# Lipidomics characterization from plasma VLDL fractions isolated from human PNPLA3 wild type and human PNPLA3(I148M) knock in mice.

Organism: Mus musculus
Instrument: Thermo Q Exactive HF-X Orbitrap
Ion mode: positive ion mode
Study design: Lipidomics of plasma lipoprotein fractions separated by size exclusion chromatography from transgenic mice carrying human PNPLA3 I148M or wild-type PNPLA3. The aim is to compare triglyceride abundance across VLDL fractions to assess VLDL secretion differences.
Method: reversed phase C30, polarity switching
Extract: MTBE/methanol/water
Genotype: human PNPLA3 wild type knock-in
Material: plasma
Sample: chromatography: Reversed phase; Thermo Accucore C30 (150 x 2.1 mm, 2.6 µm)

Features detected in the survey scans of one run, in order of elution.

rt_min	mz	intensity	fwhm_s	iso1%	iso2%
20.85	283.212	3.1e5	16	-	-
20.85	345.188	2.7e5	21	-	-
20.87	211.180	4.0e5	54	-	-
20.87	344.228	4.0e5	67	-	-
20.87	510.404	3.4e5	27	-	-
20.87	235.155	2.7e5	160	-	-
20.87	665.598	2.6e5	13	-	-
20.88	207.160	4.3e5	8	-	-
20.88	253.141	3.9e5	159	-	-
20.88	689.692	3.7e5	63	-	-
20.88	219.086	3.6e5	24	-	-
20.88	295.187	2.8e5	14	-	-
20.88	265.166	2.5e5	17	-	-
20.89	667.614	5.9e5	14	-	-
20.89	661.661	4.0e5	16	-	-
20.89	393.333	4.0e5	25	-	-
20.89	227.100	3.4e5	16	-	-
20.89	241.096	3.0e5	33	-	-
20.89	319.284	2.5e5	12	-	-
20.89	592.567	2.3e5	4	-	-
20.91	991.840	4.2e5	5	-	-
20.91	226.191	4.0e5	26	-	-
20.91	409.254	3.7e5	65	-	-
20.91	438.227	3.6e5	17	-	-
20.91	277.140	3.4e5	13	-	-
20.91	237.195	3.3e5	5	-	-
20.91	283.187	2.6e5	9	-	-
20.91	469.393	2.4e5	9	-	-
20.91	237.446	2.3e5	4	-	-
20.92	218.133	4.7e5	191	-	-
20.92	363.310	3.2e5	19	-	-
20.92	425.366	3.0e5	49	-	-
20.92	231.135	2.8e5	16	-	-
20.94	230.699	5.5e5	5	-	-
20.94	230.949	3.9e5	4	-	-
20.94	978.817	3.7e5	4	71	-
20.94	923.681	3.7e5	4	-	-
20.94	353.154	3.2e5	23	-	-
20.94	223.117	2.9e5	18	-	-
20.94	705.586	2.8e5	12	-	-
20.94	986.891	2.6e5	14	-	-
20.94	717.724	2.5e5	16	-	-
20.94	212.159	2.3e5	13	-	-
20.94	791.689	2.0e5	10	-	-
20.95	815.783	5.5e5	4	83	-
20.95	230.942	4.9e5	6	-	-
20.95	244.165	3.8e5	19	-	-
20.95	556.442	3.2e5	16	-	-
20.95	1001.833	3.2e5	10	-	-
20.95	279.181	2.8e5	13	-	-
20.95	265.239	2.7e5	14	-	-
20.95	409.312	2.7e5	11	-	-
20.95	283.225	2.5e5	16	-	-
20.95	618.638	2.4e5	8	-	-
20.95	600.468	2.3e5	10	-	-
20.95	243.181	2.3e5	14	-	-
20.95	542.426	2.0e5	11	-	-
20.95	339.177	1.8e5	12	-	-
20.95	938.808	1.7e5	6	-	-
20.97	1000.833	2.5e5	9	-	-
20.97	266.173	2.5e5	11	-	-
20.97	207.085	2.1e5	13	-	-
20.97	332.149	2.0e5	11	-	-
20.98	917.792	4.4e5	6	64	-
20.98	231.159	3.2e5	18	-	-
20.98	1045.855	2.7e5	5	-	-
20.98	227.212	2.6e5	15	-	-
20.98	782.724	2.4e5	5	-	-
20.98	771.669	2.1e5	8	-	-
20.98	690.697	1.7e5	9	-	-
21.00	891.741	4.9e5	6	72	-
21.00	376.318	4.0e5	16	-	-
21.00	958.827	3.5e5	6	-	-
21.00	443.183	3.0e5	13	-	-
21.00	233.079	2.7e5	20	-	-
21.00	269.160	2.4e5	12	-	-
21.00	701.728	2.3e5	7	-	-
21.00	390.298	2.0e5	14	-	-
21.01	679.575	4.2e5	19	-	-
21.01	344.176	2.7e5	14	-	-
21.01	662.664	2.5e5	14	-	-
21.01	979.771	2.4e5	4	-	-
21.01	406.311	2.4e5	5	-	-
21.01	438.227	2.0e5	8	-	-
21.03	328.254	4.4e5	14	-	-
21.03	786.686	4.3e5	30	-	-
21.03	237.096	4.3e5	42	-	-
21.03	337.104	4.0e5	16	-	-
21.03	392.313	3.5e5	15	-	-
21.03	956.774	3.4e5	8	-	-
21.03	739.573	3.2e5	13	-	-
21.03	1007.863	3.1e5	11	-	-
21.03	272.155	3.0e5	14	-	-
21.03	276.107	2.9e5	17	-	-
21.03	289.162	2.6e5	11	-	-
21.03	212.149	2.4e5	13	-	-
21.04	839.711	5.9e5	6	-	-
21.04	705.639	4.9e5	17	-	-
21.04	215.079	4.6e5	14	-	-
21.04	369.351	3.9e5	15	-	-
21.04	399.308	3.9e5	22	-	-
21.04	415.211	3.2e5	18	-	-
21.04	1022.858	2.9e5	11	-	-
21.04	726.611	2.7e5	6	-	-
21.04	905.793	2.6e5	7	75	-
21.04	573.572	2.5e5	11	-	-
21.04	219.145	2.4e5	14	-	-
21.04	268.176	2.3e5	14	-	-
21.04	204.159	1.9e5	8	-	-
21.04	268.140	1.7e5	5	-	-
21.04	309.153	1.6e5	10	-	-
21.06	299.110	3.2e5	16	-	-
21.06	350.266	2.9e5	15	-	-
21.06	409.198	1.9e5	6	-	-
21.07	231.195	3.6e5	12	-	-
21.07	248.124	2.4e5	11	-	-
21.07	680.579	2.1e5	12	-	-
21.07	408.332	2.0e5	8	-	-
21.07	452.358	2.0e5	13	-	-
21.07	381.340	1.8e5	4	-	-
21.09	215.125	4.4e5	17	-	-
21.09	991.847	2.2e5	4	-	-
21.09	430.364	1.8e5	5	-	-
21.10	413.266	4.1e5	12	-	-
21.10	224.942	3.7e5	6	-	-
21.10	945.732	3.6e5	4	65	-
21.10	648.630	2.7e5	8	-	-
21.10	443.334	2.2e5	12	-	-
21.10	261.196	1.6e5	6	-	-
21.11	224.691	5.7e5	5	-	-
21.11	254.094	4.5e5	18	-	-
21.11	224.698	4.0e5	6	-	-
21.11	752.521	3.4e5	85	-	-
21.11	211.180	2.7e5	9	-	-
21.13	978.836	3.5e5	8	-	-
21.13	561.572	3.2e5	16	-	-
21.13	205.075	2.4e5	4	-	-
21.13	224.949	2.4e5	5	-	-
21.14	393.320	4.3e5	19	-	-
21.14	967.882	4.1e5	18	-	-
21.14	267.218	3.6e5	16	-	-
21.14	319.172	3.3e5	18	-	-
21.14	584.473	3.2e5	8	-	-
21.14	241.129	2.9e5	12	-	-
21.14	268.102	2.7e5	16	-	-
21.14	638.627	2.7e5	18	-	-
21.14	745.755	2.5e5	17	-	-
21.16	855.732	4.8e5	5	-	-
21.16	903.850	4.4e5	4	-	-
21.16	255.181	3.9e5	135	-	-
21.16	325.161	3.7e5	24	-	-
21.16	962.815	2.9e5	6	-	-
21.16	235.130	2.8e5	17	-	-
21.17	229.199	4.3e5	290	-	-
21.17	214.130	3.2e5	66	-	-
21.19	246.128	5.6e5	130	-	-
21.19	229.155	5.0e5	38	-	-
21.19	354.336	4.5e5	10	-	-
21.19	249.155	3.8e5	12	-	-
21.20	925.861	5.0e5	4	-	-
21.20	246.120	3.6e5	24	-	-
21.20	512.301	3.4e5	25	-	-
21.20	201.160	3.1e5	63	-	-
21.24	603.534	5.4e5	8	-	-
21.24	269.064	3.5e5	26	-	-
21.24	301.489	3.4e5	9	-	-
21.26	483.409	5.7e5	10	-	-
21.26	684.612	5.7e5	7	-	-
21.26	269.197	5.4e5	10	-	-
21.26	665.597	5.2e5	12	-	-
21.26	265.090	4.6e5	10	-	-
21.26	505.509	4.3e5	31	-	-
21.27	279.093	5.5e5	11	-	-
21.27	637.625	3.5e5	19	-	-
21.27	302.233	2.9e5	7	-	-
21.29	496.421	5.8e5	19	-	-
21.29	551.503	4.7e5	5	-	-
21.30	891.813	4.9e5	8	-	-
21.30	212.439	4.7e5	12	-	-
21.30	243.145	4.6e5	7	-	-
21.30	675.659	4.2e5	75	-	-
21.32	962.819	4.2e5	5	-	-
21.32	964.911	3.1e5	9	-	-
21.33	785.673	5.9e5	10	-	-
21.33	280.096	3.4e5	33	-	-
21.34	614.484	4.4e5	85	-	-
21.34	752.521	3.0e5	88	-	-
21.34	212.149	2.6e5	86	-	-
21.34	658.510	2.5e5	17	-	-
21.36	248.124	2.4e5	16	-	-
21.36	420.332	2.2e5	13	-	-
21.36	638.627	2.1e5	17	-	-
21.38	328.254	3.7e5	15	-	-
21.38	746.660	3.4e5	18	-	-
21.38	900.698	3.3e5	5	-	-
21.38	922.734	2.9e5	4	-	-
21.38	589.604	2.9e5	16	-	-
21.38	1007.865	2.9e5	19	-	-
21.38	986.891	2.6e5	15	-	-
21.38	646.669	2.1e5	14	-	-
